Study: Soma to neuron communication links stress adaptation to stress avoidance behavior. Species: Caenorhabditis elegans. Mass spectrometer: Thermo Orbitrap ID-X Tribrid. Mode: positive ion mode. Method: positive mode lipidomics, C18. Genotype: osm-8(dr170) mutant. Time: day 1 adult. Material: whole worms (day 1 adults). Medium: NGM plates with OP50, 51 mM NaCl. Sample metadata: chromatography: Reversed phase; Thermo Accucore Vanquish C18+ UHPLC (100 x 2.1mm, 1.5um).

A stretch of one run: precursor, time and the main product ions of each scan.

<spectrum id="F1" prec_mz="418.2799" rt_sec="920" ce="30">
<mz>88.1118 271.5106 66.7262 217.9456 70.3503 214.6393 176.8903 91.8448</mz>
<intensity>100 64 60 58 57 54 52 52</intensity>
</spectrum>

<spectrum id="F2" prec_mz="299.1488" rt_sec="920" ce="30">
<mz>58.9927 104.3544 50.2968</mz>
<intensity>100 97 96</intensity>
</spectrum>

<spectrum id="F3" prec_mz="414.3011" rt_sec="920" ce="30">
<mz>405.3026 242.1940 97.8999 128.9571</mz>
<intensity>100 94 88 86</intensity>
</spectrum>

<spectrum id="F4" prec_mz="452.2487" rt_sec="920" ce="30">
<mz>133.0858 89.0592 239.1502 70.9207 56.0725</mz>
<intensity>100 56 55 53 39</intensity>
</spectrum>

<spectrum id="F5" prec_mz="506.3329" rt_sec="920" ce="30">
<mz>88.1120 59.0604 242.0377 491.2464</mz>
<intensity>100 66 48 47</intensity>
</spectrum>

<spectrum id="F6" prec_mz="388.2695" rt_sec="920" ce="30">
<mz>88.1119 59.0605 341.0783 364.4413 125.1071</mz>
<intensity>100 47 37 37 33</intensity>
</spectrum>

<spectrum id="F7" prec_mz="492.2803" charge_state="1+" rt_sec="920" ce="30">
<mz>102.1275 355.1273 247.0450 99.0444 148.0067</mz>
<intensity>100 38 37 36 32</intensity>
</spectrum>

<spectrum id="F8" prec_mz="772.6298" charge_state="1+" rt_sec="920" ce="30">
<mz>184.0731 250.2528 574.5571 238.2532 268.2639 236.2380</mz>
<intensity>100 38 10 7 4 4</intensity>
</spectrum>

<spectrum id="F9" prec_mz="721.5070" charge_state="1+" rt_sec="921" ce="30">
<mz>271.9573 332.8266 129.8774 546.2644 100.8938 130.1497 94.1293 91.8862</mz>
<intensity>100 97 93 91 91 85 85 84</intensity>
</spectrum>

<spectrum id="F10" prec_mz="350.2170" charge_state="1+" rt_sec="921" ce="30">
<mz>168.3602 86.3151 137.9854 83.2218</mz>
<intensity>100 99 98 97</intensity>
</spectrum>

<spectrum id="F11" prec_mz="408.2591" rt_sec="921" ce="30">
<mz>101.0605 266.0215 264.8355 65.0753</mz>
<intensity>100 96 71 67</intensity>
</spectrum>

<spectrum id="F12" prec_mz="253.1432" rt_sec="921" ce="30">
<mz>57.1009 84.3554 177.1113 229.1979 50.0712 165.5242 191.2708</mz>
<intensity>100 99 92 87 87 84 81</intensity>
</spectrum>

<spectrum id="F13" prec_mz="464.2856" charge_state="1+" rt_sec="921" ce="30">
<mz>74.0966 160.9201 138.7967 101.6888 71.7551 50.4943</mz>
<intensity>100 66 66 63 59 58</intensity>
</spectrum>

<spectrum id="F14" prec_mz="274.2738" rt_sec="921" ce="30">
<mz>274.2741 193.1229 105.9615 104.8993</mz>
<intensity>100 21 16 14</intensity>
</spectrum>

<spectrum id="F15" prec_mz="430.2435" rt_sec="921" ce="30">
<mz>88.1120 59.0604 348.7103 65.9961</mz>
<intensity>100 38 34 33</intensity>
</spectrum>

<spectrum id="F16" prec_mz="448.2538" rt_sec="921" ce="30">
<mz>88.1116 59.0604 123.0806 56.5589 55.1267 107.4162 81.1293 177.7671 56.7007 225.3036</mz>
<intensity>100 30 20 19 18 17 17 16 16 15</intensity>
</spectrum>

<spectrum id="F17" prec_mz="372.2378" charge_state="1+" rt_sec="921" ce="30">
<mz>88.1121 98.9900 133.8117</mz>
<intensity>100 33 32</intensity>
</spectrum>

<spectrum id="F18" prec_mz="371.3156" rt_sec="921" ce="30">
<mz>129.0544 88.1119 111.0433 337.8305 262.8399 241.7775</mz>
<intensity>100 49 46 41 38 38</intensity>
</spectrum>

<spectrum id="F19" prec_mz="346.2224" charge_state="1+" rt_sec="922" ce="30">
<mz>297.4349 89.6216 179.8409 51.4021 90.8388 240.3392 214.7942</mz>
<intensity>100 74 72 70 65 65 63</intensity>
</spectrum>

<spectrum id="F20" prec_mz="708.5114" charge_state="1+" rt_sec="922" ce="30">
<mz>495.2659 551.3272 607.3871 663.4528 439.2061 552.3321 226.2416 83.9308 76.9146 618.8326</mz>
<intensity>100 97 61 34 19 13 8 8 7 7</intensity>
</spectrum>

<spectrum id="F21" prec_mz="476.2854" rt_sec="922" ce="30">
<mz>88.1120 392.7943 431.5132 59.0177 85.9935 51.0223 223.8563 381.7837</mz>
<intensity>100 42 40 40 40 37 36 36</intensity>
</spectrum>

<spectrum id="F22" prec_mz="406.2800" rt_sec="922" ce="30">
<mz>88.1118 97.0650 111.8901 72.8941</mz>
<intensity>100 81 71 67</intensity>
</spectrum>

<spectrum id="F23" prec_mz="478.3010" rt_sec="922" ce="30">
<mz>88.1119 59.0605 66.3602 51.8465 90.2196 75.4762 381.7192</mz>
<intensity>100 9 6 6 6 6 6</intensity>
</spectrum>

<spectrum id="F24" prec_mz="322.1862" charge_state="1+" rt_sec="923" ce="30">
<mz>70.4553 165.3621 119.3543 95.1087</mz>
<intensity>100 100 95 83</intensity>
</spectrum>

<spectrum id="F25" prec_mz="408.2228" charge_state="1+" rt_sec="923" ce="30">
<mz>88.1119 181.4156 92.6441 396.9516</mz>
<intensity>100 62 61 58</intensity>
</spectrum>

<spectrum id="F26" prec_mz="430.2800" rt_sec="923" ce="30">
<mz>88.1120 245.4339 193.3734</mz>
<intensity>100 43 33</intensity>
</spectrum>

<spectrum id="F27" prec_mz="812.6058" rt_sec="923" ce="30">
<mz>629.5661 753.5580 628.5639 146.9817 752.5554 86.0964 184.0728 630.5721 607.5757 643.5703 199.9756 248.0326</mz>
<intensity>100 87 32 27 25 18 15 9 5 5 4 3</intensity>
</spectrum>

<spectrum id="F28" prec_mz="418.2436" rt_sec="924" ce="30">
<mz>88.1121 59.0604 74.0963 82.0745 384.0419 53.0021</mz>
<intensity>100 52 52 41 38 34</intensity>
</spectrum>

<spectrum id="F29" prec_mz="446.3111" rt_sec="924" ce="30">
<mz>88.1121 102.1269 224.9507 86.3877 110.4707</mz>
<intensity>100 67 43 40 40</intensity>
</spectrum>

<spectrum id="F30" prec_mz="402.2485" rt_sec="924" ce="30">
<mz>88.1121 102.1277 288.7738 390.2596 240.7608 184.2283</mz>
<intensity>100 51 29 27 26 26</intensity>
</spectrum>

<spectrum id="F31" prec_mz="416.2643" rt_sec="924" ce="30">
<mz>88.1121 59.0602 306.3430 305.3410 223.9693 149.0561</mz>
<intensity>100 39 34 31 28 28</intensity>
</spectrum>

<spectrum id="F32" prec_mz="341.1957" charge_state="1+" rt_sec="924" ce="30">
<mz>253.8242 283.7086 182.0295 120.9667</mz>
<intensity>100 99 98 94</intensity>
</spectrum>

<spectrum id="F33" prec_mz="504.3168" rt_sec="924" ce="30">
<mz>88.1121 102.1275 59.0604</mz>
<intensity>100 51 43</intensity>
</spectrum>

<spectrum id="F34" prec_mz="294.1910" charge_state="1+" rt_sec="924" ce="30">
<mz>74.9214 76.8347 203.3634 82.4010 83.9970</mz>
<intensity>100 96 94 89 80</intensity>
</spectrum>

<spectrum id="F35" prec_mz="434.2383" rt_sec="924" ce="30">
<mz>88.1119 74.0963</mz>
<intensity>100 46</intensity>
</spectrum>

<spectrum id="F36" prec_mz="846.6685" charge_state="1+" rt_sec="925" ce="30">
<mz>184.0731 102.0547 761.5687 788.6185 529.5075 369.7449 493.4485</mz>
<intensity>100 9 9 8 7 7 7</intensity>
</spectrum>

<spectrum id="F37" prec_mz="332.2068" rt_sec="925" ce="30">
<mz>73.5415 88.1118 98.6399 83.0780 294.2827 100.5211 268.6793</mz>
<intensity>100 98 90 88 81 76 74</intensity>
</spectrum>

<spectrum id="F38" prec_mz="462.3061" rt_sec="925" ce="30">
<mz>88.1122 102.1275 59.0606 74.0962 453.4145 87.8723 97.1196 202.0934 115.0756</mz>
<intensity>100 52 51 38 37 35 34 32 31</intensity>
</spectrum>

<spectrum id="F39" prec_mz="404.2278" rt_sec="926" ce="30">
<mz>88.1121 148.1192 217.0832 184.0217 256.3200 111.8808</mz>
<intensity>100 27 26 26 25 23</intensity>
</spectrum>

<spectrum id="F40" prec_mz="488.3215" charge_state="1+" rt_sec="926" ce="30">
<mz>88.1119 59.0604 218.2441 231.1599 135.8823 199.7614</mz>
<intensity>100 56 31 30 29 28</intensity>
</spectrum>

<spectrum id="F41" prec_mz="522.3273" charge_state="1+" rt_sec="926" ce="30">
<mz>88.1119 240.1883 115.8825 111.0807</mz>
<intensity>100 61 57 51</intensity>
</spectrum>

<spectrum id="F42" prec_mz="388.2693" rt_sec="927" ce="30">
<mz>88.1117 59.0602 168.1647 93.0635</mz>
<intensity>100 17 14 14</intensity>
</spectrum>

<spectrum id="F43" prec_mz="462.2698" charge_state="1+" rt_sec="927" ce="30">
<mz>59.0604 88.1119 102.1276 201.8188 219.9320 97.0641</mz>
<intensity>100 95 68 55 48 47</intensity>
</spectrum>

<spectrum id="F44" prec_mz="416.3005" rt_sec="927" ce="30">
<mz>88.1121 75.7293 311.1923 138.7901 82.6005 118.7138 116.2913 110.0123</mz>
<intensity>100 29 27 25 25 24 23 23</intensity>
</spectrum>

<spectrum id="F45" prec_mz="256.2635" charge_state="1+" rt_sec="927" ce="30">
<mz>256.2616 54.3402 65.0047 195.7808 134.6023</mz>
<intensity>100 18 15 15 15</intensity>
</spectrum>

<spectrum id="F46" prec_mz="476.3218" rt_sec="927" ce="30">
<mz>88.1119 59.0603 74.0966 172.8551</mz>
<intensity>100 54 44 42</intensity>
</spectrum>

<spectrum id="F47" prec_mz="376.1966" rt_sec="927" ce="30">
<mz>88.1120 59.0605 123.0804 230.9612 128.1189 222.1611 210.8267</mz>
<intensity>100 62 55 52 49 48 44</intensity>
</spectrum>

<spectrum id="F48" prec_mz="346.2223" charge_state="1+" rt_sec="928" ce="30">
<mz>88.1121 91.3624 170.6764 164.2424</mz>
<intensity>100 68 63 53</intensity>
</spectrum>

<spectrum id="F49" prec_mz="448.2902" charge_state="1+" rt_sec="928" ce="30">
<mz>88.1119 59.0606 82.9655 151.0635</mz>
<intensity>100 14 13 11</intensity>
</spectrum>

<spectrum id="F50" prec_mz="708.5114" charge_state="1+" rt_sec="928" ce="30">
<mz>551.3276 495.2648 607.3919 663.4521 439.2036 496.2704 552.3268 657.1323 194.8865 161.2030 225.9872 439.6753</mz>
<intensity>100 97 65 26 15 9 8 6 5 5 5 5</intensity>
</spectrum>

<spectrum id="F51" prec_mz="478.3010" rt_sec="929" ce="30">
<mz>88.1119 59.0602 95.0853 102.1268</mz>
<intensity>100 7 6 5</intensity>
</spectrum>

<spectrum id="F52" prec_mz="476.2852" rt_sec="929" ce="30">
<mz>88.1121 59.0605 102.1273 109.8627 100.9957</mz>
<intensity>100 68 46 32 32</intensity>
</spectrum>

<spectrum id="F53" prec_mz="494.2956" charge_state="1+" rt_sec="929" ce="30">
<mz>59.0602 137.6765 64.6964 122.2545 325.0039</mz>
<intensity>100 91 85 84 84</intensity>
</spectrum>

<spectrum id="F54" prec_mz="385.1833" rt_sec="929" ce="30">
<mz>97.0647 88.1122 109.0654 208.2550</mz>
<intensity>100 87 76 53</intensity>
</spectrum>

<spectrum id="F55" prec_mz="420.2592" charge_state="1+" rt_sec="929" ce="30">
<mz>88.1120 59.0605 76.1181 75.7962 75.7041 83.5039 169.0421</mz>
<intensity>100 79 60 58 58 56 55</intensity>
</spectrum>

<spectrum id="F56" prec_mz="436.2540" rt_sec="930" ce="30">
<mz>149.0232 167.0340 71.0854 121.9806</mz>
<intensity>100 21 11 5</intensity>
</spectrum>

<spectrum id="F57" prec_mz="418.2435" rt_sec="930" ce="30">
<mz>88.1122 283.9408 195.1940 378.4401 164.2050 59.9765 320.8290</mz>
<intensity>100 34 30 29 28 27 27</intensity>
</spectrum>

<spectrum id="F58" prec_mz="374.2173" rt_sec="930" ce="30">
<mz>88.1119 74.0962 59.0602 300.9867 102.1276 97.0652 207.9532 65.0508 117.8361</mz>
<intensity>100 56 40 40 39 38 36 35 33</intensity>
</spectrum>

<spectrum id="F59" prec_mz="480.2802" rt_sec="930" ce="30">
<mz>88.1120 59.0602 129.3409 207.2889</mz>
<intensity>100 32 29 28</intensity>
</spectrum>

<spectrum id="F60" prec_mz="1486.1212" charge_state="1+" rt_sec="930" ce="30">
<mz>617.5524 337.2749 1095.2645 376.6949 155.9443 544.4432</mz>
<intensity>100 36 17 17 16 15</intensity>
</spectrum>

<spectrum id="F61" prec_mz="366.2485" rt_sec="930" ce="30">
<mz>53.0882 174.5359</mz>
<intensity>100 81</intensity>
</spectrum>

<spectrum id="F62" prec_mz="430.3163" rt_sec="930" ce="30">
<mz>88.1120 102.1281 341.9414 59.0607</mz>
<intensity>100 47 29 27</intensity>
</spectrum>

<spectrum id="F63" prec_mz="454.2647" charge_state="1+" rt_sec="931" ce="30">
<mz>88.1119 233.6947 55.2200 246.5847 82.9125 100.2303 293.5925 286.0072</mz>
<intensity>100 87 79 78 77 76 75 74</intensity>
</spectrum>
